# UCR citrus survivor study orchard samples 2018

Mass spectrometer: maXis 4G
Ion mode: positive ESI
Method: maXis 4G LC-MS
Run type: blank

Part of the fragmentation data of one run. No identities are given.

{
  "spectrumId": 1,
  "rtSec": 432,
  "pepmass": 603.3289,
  "MZ": [81.0310, 125.0567, 163.1467, 243.1721, 244.1737, 272.0751, 281.0778, 345.2408, 346.2428, 349.1412, 350.1477],
  "I": [12, 14, 4, 17, 5, 3, 12, 72, 20, 100, 10]
}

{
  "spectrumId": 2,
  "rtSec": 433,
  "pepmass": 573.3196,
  "MZ": [81.0299, 125.0561, 243.1739, 251.0655, 252.0777, 303.0047, 325.0830, 345.2385, 346.2454, 349.1422, 350.1373, 361.0591, 379.0688, 571.1244],
  "I": [22, 32, 40, 7, 10, 9, 7, 83, 25, 100, 10, 13, 7, 7]
}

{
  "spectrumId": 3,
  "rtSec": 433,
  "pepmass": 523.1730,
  "MZ": [243.0542, 265.0813, 266.0865, 267.1041, 269.1013, 281.0807, 287.0399, 287.0734, 290.0180, 293.2078, 302.0787, 381.4553, 387.1100, 420.1337],
  "I": [11, 100, 24, 20, 7, 38, 10, 22, 9, 9, 7, 8, 10, 8]
}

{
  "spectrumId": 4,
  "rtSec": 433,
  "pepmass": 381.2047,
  "MZ": [158.0769, 197.0104, 200.0873, 203.0320, 213.0565, 248.0767, 255.0834, 257.0824, 271.0981, 313.1456, 314.1454, 359.0327, 361.0546, 381.2049],
  "I": [10, 9, 13, 14, 11, 9, 8, 36, 24, 100, 9, 10, 10, 16]
}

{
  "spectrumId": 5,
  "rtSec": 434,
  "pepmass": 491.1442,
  "MZ": [211.0750, 229.0481, 230.0845, 251.0675, 252.0792, 259.0959, 259.1683, 260.0955, 265.0815, 266.0871, 267.0954, 285.0432, 386.1124, 395.1320],
  "I": [20, 22, 17, 21, 13, 13, 13, 56, 100, 18, 51, 13, 43, 20]
}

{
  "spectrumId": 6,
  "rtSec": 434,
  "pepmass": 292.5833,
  "MZ": [141.0852, 152.1013, 237.1197, 246.9629, 247.0532, 251.0706, 252.0721, 261.0578, 269.0783, 272.0675, 274.0515, 279.9157, 288.0807, 290.0785],
  "I": [7, 5, 4, 4, 10, 100, 11, 5, 27, 5, 5, 5, 9, 7]
}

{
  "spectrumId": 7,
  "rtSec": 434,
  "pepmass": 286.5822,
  "MZ": [79.0613, 147.0411, 159.0425, 188.8827, 201.8650, 211.0419, 212.0184, 229.0827, 234.8307, 244.8856, 257.0577, 261.0765, 266.0783, 275.0740],
  "I": [15, 15, 19, 15, 14, 19, 22, 18, 15, 14, 26, 15, 28, 100]
}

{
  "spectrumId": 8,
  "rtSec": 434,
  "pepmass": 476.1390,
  "MZ": [93.0697, 229.0860, 249.0775, 251.0666, 259.0948, 266.0699, 269.0826, 300.9387, 313.0346, 356.9360, 365.1445, 371.1107, 372.1163, 455.1706],
  "I": [5, 11, 4, 100, 6, 5, 14, 4, 7, 5, 4, 6, 5, 4]
}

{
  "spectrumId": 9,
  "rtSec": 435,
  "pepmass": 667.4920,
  "MZ": [80.9448, 81.0310, 81.0714, 121.1038, 125.0563, 141.0262, 229.0856, 230.1007, 243.1072, 243.1749, 259.0945, 345.2425, 346.2427, 349.1415],
  "I": [15, 12, 12, 11, 11, 12, 17, 12, 11, 42, 19, 100, 32, 76]
}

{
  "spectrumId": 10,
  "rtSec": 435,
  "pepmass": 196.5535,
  "MZ": [130.0334, 134.0196, 137.0977, 143.0235, 152.0290, 161.0359, 162.0401, 164.0402, 165.0710, 170.0395, 179.0478, 182.0508, 184.0470, 184.0786],
  "I": [10, 20, 10, 18, 52, 100, 21, 13, 9, 47, 11, 36, 10, 12]
}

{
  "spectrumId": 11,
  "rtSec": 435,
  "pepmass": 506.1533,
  "MZ": [229.0892, 251.0703, 252.0727, 259.0919, 265.0829, 269.0772, 281.0785, 282.0841, 290.0715, 299.0906, 333.0311, 357.0392, 395.1083, 401.1115],
  "I": [5, 44, 4, 7, 7, 13, 100, 10, 4, 17, 4, 4, 4, 9]
}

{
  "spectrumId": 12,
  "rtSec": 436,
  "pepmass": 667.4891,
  "MZ": [81.0317, 81.0731, 125.0539, 243.1719, 330.1218, 343.9699, 345.2419, 346.2400, 349.1396, 401.1289, 420.0403, 426.6585, 430.1221, 576.0856],
  "I": [9, 6, 5, 12, 5, 5, 100, 10, 45, 12, 5, 5, 7, 6]
}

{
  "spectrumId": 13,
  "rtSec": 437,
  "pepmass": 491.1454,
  "MZ": [213.0530, 227.0770, 230.0860, 248.0499, 259.0953, 260.0988, 265.0807, 266.0796, 267.0986, 303.0509, 386.1114, 395.0837, 450.0000, 478.1613],
  "I": [17, 12, 11, 14, 47, 24, 100, 15, 32, 23, 44, 13, 12, 15]
}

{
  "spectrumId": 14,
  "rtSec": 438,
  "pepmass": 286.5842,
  "MZ": [83.0872, 99.0424, 115.0559, 121.0996, 202.1610, 219.0505, 229.0837, 230.0918, 243.1323, 248.0569, 249.0473, 257.0647, 266.0702, 275.0728],
  "I": [15, 16, 19, 13, 15, 15, 91, 16, 13, 15, 18, 16, 100, 37]
}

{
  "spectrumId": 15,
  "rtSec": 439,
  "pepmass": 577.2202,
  "MZ": [183.0934, 229.0925, 241.0104, 251.0635, 281.0849, 321.1407, 345.2372, 346.2480, 349.1395, 350.1454],
  "I": [3, 4, 3, 4, 6, 9, 6, 13, 100, 12]
}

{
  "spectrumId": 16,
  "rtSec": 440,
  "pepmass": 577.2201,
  "MZ": [125.0591, 243.1769, 317.2102, 321.1501, 345.2390, 346.2478, 349.1424, 350.1419],
  "I": [5, 3, 4, 8, 6, 12, 100, 16]
}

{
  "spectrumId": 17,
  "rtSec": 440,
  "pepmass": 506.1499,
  "MZ": [245.1176, 251.0683, 252.0690, 259.0954, 265.0838, 269.0775, 281.0780, 282.0810, 299.0917, 310.9324, 333.0659, 390.1629, 401.1108, 504.1945],
  "I": [5, 35, 6, 12, 8, 10, 100, 9, 26, 5, 7, 5, 18, 6]
}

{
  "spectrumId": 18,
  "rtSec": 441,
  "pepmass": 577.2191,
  "MZ": [90.9752, 203.1799, 243.1730, 251.0692, 253.1443, 281.0758, 317.2115, 321.1433, 345.2402, 346.2435, 349.0464, 349.1422, 350.1474, 351.1465],
  "I": [5, 4, 18, 6, 4, 4, 5, 13, 13, 15, 5, 100, 38, 4]
}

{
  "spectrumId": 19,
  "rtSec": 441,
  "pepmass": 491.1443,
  "MZ": [193.9933, 233.0560, 251.0686, 259.0953, 260.1008, 260.8761, 263.1847, 265.0826, 267.0970, 349.0655, 386.1166, 395.1137, 461.0806, 480.1134],
  "I": [8, 8, 15, 28, 14, 8, 8, 100, 11, 11, 19, 8, 8, 12]
}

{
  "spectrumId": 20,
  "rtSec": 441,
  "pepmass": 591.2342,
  "MZ": [183.0987, 211.1346, 234.9929, 243.1708, 281.0780, 285.9561, 313.0359, 330.1090, 337.1039, 345.2330, 349.1400, 350.1425, 351.0247, 371.1202],
  "I": [16, 15, 15, 19, 17, 15, 23, 15, 16, 35, 100, 18, 22, 18]
}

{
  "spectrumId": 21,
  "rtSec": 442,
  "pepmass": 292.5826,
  "MZ": [90.9771, 163.0738, 203.1653, 208.9771, 213.0505, 242.7575, 251.0681, 252.0706, 269.0786, 270.7885, 272.0800, 273.0805, 281.0731, 283.0684],
  "I": [5, 5, 5, 5, 5, 6, 100, 10, 15, 6, 5, 6, 6, 6]
}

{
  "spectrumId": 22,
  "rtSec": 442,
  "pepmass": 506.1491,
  "MZ": [133.0971, 249.1084, 251.0685, 258.0801, 259.1001, 260.0992, 265.0895, 269.0787, 281.0784, 281.1295, 282.0869, 283.0895, 299.0930, 401.1171],
  "I": [3, 4, 43, 4, 14, 4, 5, 5, 100, 3, 11, 5, 13, 6]
}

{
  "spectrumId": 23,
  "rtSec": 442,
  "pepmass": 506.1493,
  "MZ": [228.9982, 229.0876, 245.1234, 251.0669, 259.0961, 265.0795, 269.0832, 272.8584, 281.0789, 282.0822, 299.0860, 349.0831, 394.8973, 401.1082],
  "I": [4, 10, 3, 37, 14, 12, 5, 3, 100, 7, 11, 3, 3, 5]
}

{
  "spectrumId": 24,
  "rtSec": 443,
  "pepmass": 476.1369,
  "MZ": [177.1400, 189.0516, 207.0663, 229.0838, 246.0837, 251.0664, 252.0698, 257.0665, 267.0244, 269.0775, 277.0753, 277.2411, 361.0788, 371.1014],
  "I": [5, 4, 3, 8, 5, 100, 8, 7, 6, 22, 3, 4, 4, 13]
}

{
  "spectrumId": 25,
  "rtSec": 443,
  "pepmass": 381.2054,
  "MZ": [111.0786, 215.0385, 229.0480, 229.0842, 257.0823, 258.0840, 266.0673, 269.0785, 271.0987, 275.0772, 313.1422, 314.1504, 371.1051, 381.2010],
  "I": [7, 8, 8, 14, 14, 7, 11, 8, 11, 16, 100, 26, 24, 16]
}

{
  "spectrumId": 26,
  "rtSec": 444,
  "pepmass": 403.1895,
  "MZ": [227.0464, 257.0634, 272.1694, 334.1187, 335.1226, 336.1382, 354.9722, 355.0726, 371.1017, 373.0853, 379.2141, 399.7961, 401.0467, 403.1853],
  "I": [36, 50, 35, 45, 100, 33, 42, 35, 80, 34, 52, 36, 36, 56]
}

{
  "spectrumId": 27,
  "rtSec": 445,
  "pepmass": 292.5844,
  "MZ": [120.9055, 121.1026, 215.0551, 235.0007, 251.0675, 252.0670, 263.1585, 269.0779, 270.0832, 273.0723, 280.9188, 281.0803, 289.1423, 290.0760],
  "I": [9, 10, 9, 10, 100, 15, 9, 27, 8, 8, 10, 17, 13, 15]
}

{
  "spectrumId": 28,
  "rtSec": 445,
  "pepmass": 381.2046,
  "MZ": [187.0381, 203.0371, 213.0714, 229.0868, 238.0501, 257.0775, 271.0903, 272.0976, 313.1439, 314.1491, 362.1002, 371.1055, 379.0661, 381.2079],
  "I": [12, 6, 7, 7, 8, 13, 17, 11, 100, 33, 10, 24, 14, 13]
}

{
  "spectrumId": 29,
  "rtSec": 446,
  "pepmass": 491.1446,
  "MZ": [230.0489, 233.0532, 251.0663, 252.0283, 259.0967, 260.1031, 265.0828, 266.0748, 267.0316, 267.0972, 272.0752, 281.0096, 281.0728, 386.0945],
  "I": [11, 8, 17, 7, 11, 16, 100, 9, 11, 38, 8, 8, 8, 7]
}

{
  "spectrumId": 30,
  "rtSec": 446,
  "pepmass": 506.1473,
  "MZ": [139.0060, 188.0337, 245.0874, 251.0688, 259.0960, 265.0880, 269.0760, 281.0415, 281.0792, 282.0808, 285.0461, 299.0854, 329.1502, 401.1069],
  "I": [4, 5, 4, 34, 4, 11, 8, 4, 100, 12, 4, 17, 5, 5]
}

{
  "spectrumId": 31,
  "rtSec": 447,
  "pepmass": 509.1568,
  "MZ": [251.0671, 252.0729, 265.0856, 267.0962, 269.0776, 281.0794, 282.0825, 299.0868, 379.2417],
  "I": [23, 5, 6, 3, 7, 100, 24, 20, 3]
}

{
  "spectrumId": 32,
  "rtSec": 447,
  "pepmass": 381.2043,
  "MZ": [163.0760, 168.0744, 197.0831, 200.0471, 215.0285, 229.0835, 257.0757, 266.0692, 295.1909, 303.0494, 313.1436, 314.1452, 321.0613, 371.1046],
  "I": [14, 9, 9, 13, 9, 13, 15, 19, 9, 9, 100, 23, 11, 34]
}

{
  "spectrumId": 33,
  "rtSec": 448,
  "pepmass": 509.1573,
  "MZ": [251.0679, 252.0716, 265.0806, 267.1013, 269.0771, 270.0833, 281.0793, 282.0778, 299.0941, 322.1089],
  "I": [36, 15, 9, 4, 11, 6, 100, 13, 12, 3]
}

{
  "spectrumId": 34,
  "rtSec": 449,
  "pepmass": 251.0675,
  "MZ": [101.8994, 105.0308, 114.9463, 123.0752, 127.0041, 127.0387, 171.0486, 177.0531, 193.0762, 207.0742, 207.9768, 209.0277, 245.9917, 251.0642],
  "I": [5, 9, 7, 8, 6, 10, 9, 8, 7, 9, 8, 8, 8, 100]
}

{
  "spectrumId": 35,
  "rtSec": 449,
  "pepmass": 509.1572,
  "MZ": [248.0650, 251.0692, 252.0746, 259.0949, 265.0934, 270.0844, 275.0357, 281.0780, 282.0807, 283.0824, 299.0960, 385.1051, 401.1176, 476.5609],
  "I": [4, 49, 4, 4, 3, 3, 5, 100, 18, 4, 11, 3, 6, 3]
}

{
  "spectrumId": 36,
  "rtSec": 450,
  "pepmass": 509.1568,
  "MZ": [90.9755, 249.0738, 251.0666, 253.1168, 265.0886, 269.0771, 272.0676, 281.0783, 281.1661, 282.0857, 283.0819, 299.0894, 300.0953, 401.1081],
  "I": [6, 4, 56, 4, 7, 26, 9, 100, 4, 24, 7, 21, 5, 4]
}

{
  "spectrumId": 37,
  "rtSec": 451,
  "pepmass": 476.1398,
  "MZ": [109.1035, 131.0511, 152.0592, 228.9674, 229.0912, 249.0238, 251.0689, 252.0785, 266.0674, 267.0670, 269.0726, 299.0699, 306.0361, 371.1038],
  "I": [5, 4, 4, 5, 8, 5, 100, 18, 7, 5, 22, 5, 4, 14]
}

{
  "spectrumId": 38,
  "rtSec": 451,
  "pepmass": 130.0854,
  "MZ": [84.0796, 86.0926, 90.9014, 98.9988, 130.0859],
  "I": [45, 4, 4, 4, 100]
}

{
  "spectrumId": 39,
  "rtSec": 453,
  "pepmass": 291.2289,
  "MZ": [144.0541, 175.0447, 176.0418, 189.0801, 215.0687, 229.0838, 230.0898, 247.9325, 251.0669, 257.0764, 261.0302, 267.0655, 281.0782, 291.2270],
  "I": [6, 8, 9, 6, 7, 18, 7, 6, 100, 9, 7, 17, 9, 43]
}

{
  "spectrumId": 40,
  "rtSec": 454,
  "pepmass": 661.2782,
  "MZ": [149.0229, 197.1881, 228.1291, 249.1500, 305.0655, 322.9501, 334.1137, 349.1413, 401.1762, 403.1869, 404.1902, 457.1681, 495.0750, 618.9948],
  "I": [20, 16, 15, 15, 15, 22, 28, 15, 18, 100, 26, 15, 16, 15]
}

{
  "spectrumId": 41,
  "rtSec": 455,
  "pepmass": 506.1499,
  "MZ": [155.0857, 251.0684, 259.0946, 265.0832, 269.0777, 281.0790, 282.0796, 282.9592, 291.1622, 299.0865, 314.9362, 329.0365, 391.6865, 487.1346],
  "I": [3, 49, 8, 4, 6, 100, 12, 3, 3, 10, 3, 4, 4, 3]
}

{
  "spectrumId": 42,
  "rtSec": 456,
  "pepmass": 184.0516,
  "MZ": [113.9614, 133.0419, 134.0176, 137.0366, 141.9548, 142.0376, 143.0253, 152.0293, 155.0851, 157.0626, 159.9691, 168.9988, 170.0457, 173.0441],
  "I": [67, 45, 67, 43, 100, 40, 48, 41, 40, 43, 59, 42, 84, 39]
}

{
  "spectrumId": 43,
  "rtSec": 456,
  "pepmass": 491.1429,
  "MZ": [157.0667, 216.9209, 229.0867, 230.0539, 233.0727, 251.0719, 259.0960, 264.8899, 265.0802, 266.0820, 267.1034, 385.1230, 386.1086, 419.1839],
  "I": [9, 11, 21, 14, 12, 13, 28, 12, 100, 19, 20, 9, 20, 9]
}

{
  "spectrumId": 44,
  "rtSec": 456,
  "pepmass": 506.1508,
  "MZ": [188.8191, 190.8676, 229.0828, 251.0688, 259.0943, 269.0752, 281.0790, 282.0843, 296.0757, 299.0870, 362.0961, 385.0912, 441.4866, 492.3003],
  "I": [8, 7, 9, 46, 17, 8, 100, 11, 7, 38, 8, 7, 9, 8]
}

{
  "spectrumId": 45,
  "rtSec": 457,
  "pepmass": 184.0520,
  "MZ": [96.9329, 97.9662, 101.9541, 132.0006, 134.0188, 143.0260, 159.9680, 161.0348, 169.0345, 169.0590, 170.0385, 178.0575, 179.0467, 182.0447],
  "I": [19, 18, 19, 23, 55, 45, 57, 65, 23, 43, 100, 21, 71, 40]
}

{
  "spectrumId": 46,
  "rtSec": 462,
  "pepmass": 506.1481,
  "MZ": [117.0740, 187.9209, 229.0840, 251.0668, 252.0698, 259.0981, 260.0970, 265.0889, 281.0781, 282.0769, 299.0865, 401.1060, 403.1096, 485.2185],
  "I": [7, 6, 12, 45, 11, 11, 9, 12, 100, 9, 27, 9, 8, 6]
}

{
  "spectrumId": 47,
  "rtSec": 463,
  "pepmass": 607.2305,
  "MZ": [81.0314, 82.0360, 125.0536, 221.1535, 281.0531, 281.0819, 282.0817, 345.2402, 346.2448, 347.2442, 349.1423, 350.1448, 378.1200, 491.1365],
  "I": [7, 5, 4, 3, 4, 11, 6, 4, 12, 4, 100, 27, 4, 5]
}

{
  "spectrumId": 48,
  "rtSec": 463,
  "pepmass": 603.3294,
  "MZ": [81.0298, 107.0856, 125.0569, 241.0983, 243.1764, 279.1197, 280.1238, 281.0789, 283.2204, 343.2292, 345.2414, 346.2370, 349.1412, 350.1419],
  "I": [6, 5, 23, 5, 13, 6, 5, 10, 5, 5, 50, 8, 100, 13]
}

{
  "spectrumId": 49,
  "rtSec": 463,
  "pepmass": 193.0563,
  "MZ": [84.9618, 90.9782, 98.9861, 110.9720, 132.0193, 135.0424, 143.0230, 150.0061, 152.0252, 161.0359, 170.0361, 189.0590, 189.0906, 193.0572],
  "I": [28, 38, 24, 30, 24, 100, 63, 31, 27, 91, 56, 27, 33, 63]
}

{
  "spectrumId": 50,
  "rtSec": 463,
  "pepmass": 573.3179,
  "MZ": [81.0310, 125.0588, 203.1798, 243.1707, 251.0614, 327.1610, 331.0462, 345.2389, 346.2517, 349.1408, 350.1432, 361.0539, 380.0667, 549.1116],
  "I": [9, 22, 11, 22, 9, 6, 7, 59, 12, 100, 8, 7, 7, 13]
}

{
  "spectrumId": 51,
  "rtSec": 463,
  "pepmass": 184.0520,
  "MZ": [88.9331, 95.0115, 124.0379, 133.0421, 141.9585, 159.9673, 161.0381, 161.9689, 170.0450, 173.0442, 177.0480, 179.0257, 179.0479, 182.0482],
  "I": [29, 32, 29, 34, 60, 35, 71, 29, 59, 30, 39, 31, 31, 100]
}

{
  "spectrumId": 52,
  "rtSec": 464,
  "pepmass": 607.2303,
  "MZ": [81.0314, 125.0562, 163.1483, 243.1659, 281.0696, 299.0899, 345.2374, 346.2451, 349.1417, 350.1423, 351.1518, 491.1402],
  "I": [6, 4, 4, 4, 3, 3, 9, 12, 100, 24, 8, 4]
}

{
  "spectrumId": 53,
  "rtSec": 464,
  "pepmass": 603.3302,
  "MZ": [81.0303, 125.0574, 126.0585, 243.1733, 261.1783, 276.0151, 281.0810, 331.0321, 345.2007, 345.2400, 346.2450, 349.1412, 350.1405, 379.2219],
  "I": [17, 12, 5, 33, 6, 5, 8, 4, 6, 76, 15, 100, 12, 5]
}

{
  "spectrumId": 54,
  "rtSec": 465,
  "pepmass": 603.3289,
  "MZ": [81.0317, 125.0560, 147.1135, 243.1733, 280.1269, 281.0742, 299.0831, 345.2393, 346.2445, 347.2556, 349.1433, 350.1432, 601.2161],
  "I": [6, 8, 3, 16, 5, 11, 4, 40, 9, 4, 100, 11, 5]
}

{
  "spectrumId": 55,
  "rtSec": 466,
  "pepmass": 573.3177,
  "MZ": [81.0304, 84.9581, 95.0857, 125.0587, 183.0983, 229.0834, 243.1739, 244.1854, 345.2422, 346.2426, 349.1410, 350.1425, 361.0592, 549.0813],
  "I": [8, 5, 6, 10, 5, 5, 15, 6, 47, 16, 100, 6, 9, 5]
}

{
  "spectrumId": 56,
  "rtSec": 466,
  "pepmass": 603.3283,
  "MZ": [81.0307, 125.0578, 183.0995, 243.1721, 280.1328, 281.0804, 290.0789, 299.0941, 343.2253, 345.2390, 346.2452, 347.2521, 349.1401, 350.1474],
  "I": [29, 10, 8, 27, 8, 11, 6, 8, 5, 87, 16, 8, 100, 12]
}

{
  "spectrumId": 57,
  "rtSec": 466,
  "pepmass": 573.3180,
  "MZ": [81.0300, 125.0529, 243.1748, 244.1695, 327.1411, 343.2437, 345.2397, 346.2412, 349.1419, 349.2938, 361.0607, 446.0486, 497.9728, 509.9781],
  "I": [9, 10, 37, 12, 7, 5, 58, 17, 100, 5, 7, 5, 5, 5]
}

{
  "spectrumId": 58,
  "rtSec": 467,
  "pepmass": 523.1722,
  "MZ": [213.0555, 229.0849, 240.8770, 265.0839, 266.0876, 267.1033, 268.1046, 281.0774, 282.0798, 299.0948, 340.0326, 372.0917, 386.0960, 411.1380],
  "I": [11, 17, 10, 100, 11, 38, 12, 65, 19, 17, 11, 10, 13, 14]
}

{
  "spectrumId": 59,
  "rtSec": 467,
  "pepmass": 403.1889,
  "MZ": [105.0705, 115.0825, 130.9984, 200.0522, 202.9961, 270.0779, 285.0411, 302.0973, 308.1224, 334.1165, 335.1263, 336.1274, 378.1772, 403.1831],
  "I": [21, 27, 19, 21, 31, 24, 20, 26, 25, 32, 37, 26, 23, 100]
}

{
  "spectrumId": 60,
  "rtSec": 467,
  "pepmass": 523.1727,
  "MZ": [232.0638, 259.1122, 265.0806, 267.0155, 267.0963, 279.1495, 281.0825, 299.0867, 379.0743, 410.1393, 412.0669, 412.1441, 425.1288, 521.1346],
  "I": [8, 7, 100, 8, 27, 8, 30, 10, 10, 8, 8, 13, 12, 8]
}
